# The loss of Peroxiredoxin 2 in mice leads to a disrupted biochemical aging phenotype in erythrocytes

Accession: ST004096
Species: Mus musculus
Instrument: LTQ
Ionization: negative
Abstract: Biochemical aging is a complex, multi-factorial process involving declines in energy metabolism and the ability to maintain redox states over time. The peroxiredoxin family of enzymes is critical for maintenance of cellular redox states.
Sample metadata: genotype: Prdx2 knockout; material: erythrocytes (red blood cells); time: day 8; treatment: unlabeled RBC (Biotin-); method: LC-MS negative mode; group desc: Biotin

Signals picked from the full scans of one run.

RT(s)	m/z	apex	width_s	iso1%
354	654.5	5.6e3	12	-
354	582.7	5.1e3	5	-
354	453.5	4.9e3	4	-
354	889.3	4.6e3	4	-
354	302.2	4.5e3	4	-
354	745.6	4.5e3	6	-
354	777.6	4.3e3	5	-
354	855.5	4.1e3	8	-
354	428.0	4.0e3	3	-
354	497.6	3.0e3	3	-
354	458.3	2.5e3	2	-
354	398.5	1.2e4	4	-
354	464.4	1.1e4	4	30
354	336.4	9.9e3	3	-
354	731.6	7.2e3	12	-
354	524.4	6.6e3	3	-
354	442.5	5.6e3	3	-
354	695.4	5.2e3	3	-
354	457.2	5.0e3	9	-
354	902.9	4.5e3	3	-
354	784.5	2.7e3	4	-
354	711.0	2.3e3	5	-
354	587.6	2.3e3	3	-
354	761.6	1.3e4	33	-
354	865.9	9.6e3	4	-
354	180.1	6.8e3	14	-
354	551.6	2.2e3	3	-
354	589.5	2.2e3	4	-
354	369.5	2.0e3	6	-
355	659.6	1.0e4	29	-
355	694.6	6.4e3	4	-
355	342.6	4.5e3	5	-
355	272.3	4.4e3	19	-
355	776.3	4.1e3	3	-
355	596.5	3.7e3	2	-
355	268.5	3.1e3	10	-
355	387.5	2.9e3	3	-
355	509.8	2.0e3	5	-
355	232.2	8.4e3	9	-
355	856.0	7.4e3	5	-
355	343.6	5.4e3	2	-
355	598.4	5.2e3	5	-
355	385.4	5.0e3	5	-
355	555.4	4.3e3	6	-
355	414.3	4.2e3	6	-
355	628.6	3.4e3	7	-
355	878.6	2.5e3	7	-
356	399.5	1.0e4	2	-
356	215.2	9.7e3	9	-
356	396.4	6.3e3	5	-
356	170.2	6.2e3	2	-
356	721.6	5.9e3	21	-
356	651.6	5.8e3	6	-
356	888.7	5.5e3	3	-
356	688.5	5.5e3	2	-
356	438.4	5.1e3	5	-
356	709.0	4.7e3	6	-
356	843.3	4.0e3	2	-
356	504.0	2.6e3	2	-
356	463.5	8.2e3	3	-
356	443.3	5.1e3	5	-
356	482.4	5.0e3	11	-
356	203.2	4.9e3	20	-
356	520.6	4.7e3	5	-
356	507.8	4.6e3	6	-
356	764.8	4.1e3	6	-
356	250.3	1.3e4	6	-
356	462.4	1.0e4	2	-
356	722.8	7.5e3	2	-
356	244.1	6.9e3	3	-
356	690.5	4.9e3	3	-
356	422.5	4.6e3	8	-
356	431.5	4.3e3	8	-
356	676.3	4.0e3	3	-
356	618.5	3.9e3	4	-
356	383.7	3.6e3	3	-
356	707.2	3.3e3	3	-
357	397.4	1.1e4	6	-
357	839.5	7.9e3	6	-
357	356.5	6.2e3	4	-
357	202.5	5.0e3	3	-
357	377.5	4.6e3	3	-
357	642.6	4.5e3	3	-
357	401.2	3.8e3	3	-
357	142.2	3.7e3	2	-
357	521.7	2.8e3	6	-
357	335.5	2.6e3	2	-
357	549.6	1.9e3	3	-
357	337.5	9.1e3	3	-
357	174.1	8.6e3	5	-
357	322.2	3.5e3	2	-
357	702.1	3.4e3	10	-
357	292.5	3.2e3	2	-
357	703.7	3.1e3	4	-
357	693.0	2.9e3	5	-
358	257.3	8.3e3	19	-
358	780.3	2.5e3	3	-
358	794.4	8.8e3	8	68
358	328.6	7.0e3	18	-
358	640.5	5.7e3	6	-
358	681.2	4.9e3	3	-
358	426.4	3.7e3	12	-
358	724.5	3.1e3	5	-
359	866.1	1.3e4	10	-
359	803.3	5.4e3	16	-
359	273.3	4.5e3	8	-
359	408.6	4.1e3	6	-
359	371.4	4.0e3	5	-
359	840.5	4.0e3	7	-
359	442.9	3.9e3	2	-
359	488.4	3.4e3	6	-
359	638.9	8.1e3	4	-
359	720.6	7.4e3	5	-
359	661.9	6.2e3	2	-
359	368.4	5.6e3	5	-
359	598.2	4.6e3	3	-
359	888.4	8.4e3	10	-
359	830.4	6.4e3	3	-
359	474.4	6.3e3	3	-
359	635.9	5.9e3	5	-
359	680.6	4.0e3	4	-
359	693.8	3.7e3	6	-
359	677.7	3.2e3	7	-
359	673.4	2.6e3	6	-
360	314.3	9.2e3	6	-
360	929.7	5.2e3	2	-
360	562.6	4.5e3	9	-
360	416.3	4.2e3	6	-
360	705.3	3.8e3	5	-
360	432.4	3.8e3	7	-
360	366.7	3.6e3	5	-
360	643.7	2.9e3	3	-
360	674.3	2.7e3	3	-
360	496.4	2.5e3	4	-
360	555.1	1.3e4	3	-
360	486.0	1.2e4	2	30
360	569.3	1.1e4	3	-
360	639.7	8.6e3	3	-
360	338.6	7.1e3	14	-
360	357.2	6.5e3	5	-
360	507.3	6.0e3	4	-
360	689.8	5.9e3	15	-
360	431.4	5.3e3	15	-
360	443.6	4.7e3	5	-
360	258.4	3.8e3	12	-
360	679.4	2.9e3	2	-
360	376.8	2.7e3	6	-
360	618.7	2.7e3	5	-
360	641.7	2.3e3	3	-
361	367.4	1.3e4	5	-
361	400.8	8.8e3	4	34
361	796.5	8.4e3	7	40
361	343.3	5.9e3	8	-
361	358.3	5.9e3	7	-
361	653.8	5.9e3	3	-
361	455.5	5.0e3	3	-
361	583.6	4.8e3	4	-
361	393.4	4.4e3	7	-
361	530.3	4.3e3	3	-
361	869.3	4.2e3	6	-
361	629.0	3.2e3	3	-
361	513.0	2.7e3	5	-
361	591.7	2.3e3	5	-
361	270.5	9.1e3	4	-
361	667.7	7.8e3	6	-
361	355.3	6.9e3	3	-
361	195.2	5.9e3	5	-
361	889.4	4.5e3	11	-
361	850.3	4.3e3	4	-
361	154.2	4.2e3	5	-
361	142.2	4.1e3	3	-
361	512.5	3.9e3	8	-
361	462.5	3.9e3	2	-
361	427.4	3.9e3	5	-
361	535.6	3.3e3	13	-
361	685.5	3.1e3	8	-
361	701.4	3.0e3	5	-
361	802.1	2.5e3	3	-
361	454.7	2.1e3	5	-
362	329.3	1.0e4	11	-
362	148.2	7.8e3	38	-
362	665.7	7.8e3	13	-
362	794.0	7.1e3	4	-
362	611.2	5.7e3	4	-
362	476.6	5.7e3	8	-
362	142.5	5.5e3	5	-
362	663.8	5.1e3	4	-
362	478.2	4.8e3	5	-
362	387.2	3.6e3	3	-
362	745.6	3.6e3	6	-
362	237.2	3.6e3	14	-
362	361.4	3.4e3	15	-
362	509.2	3.1e3	3	-
362	125.2	7.1e3	23	-
362	392.3	6.9e3	7	-
362	505.2	5.9e3	4	-
362	385.1	5.8e3	2	-
362	651.9	5.6e3	10	-
362	610.4	4.9e3	3	-
362	768.5	4.6e3	11	-
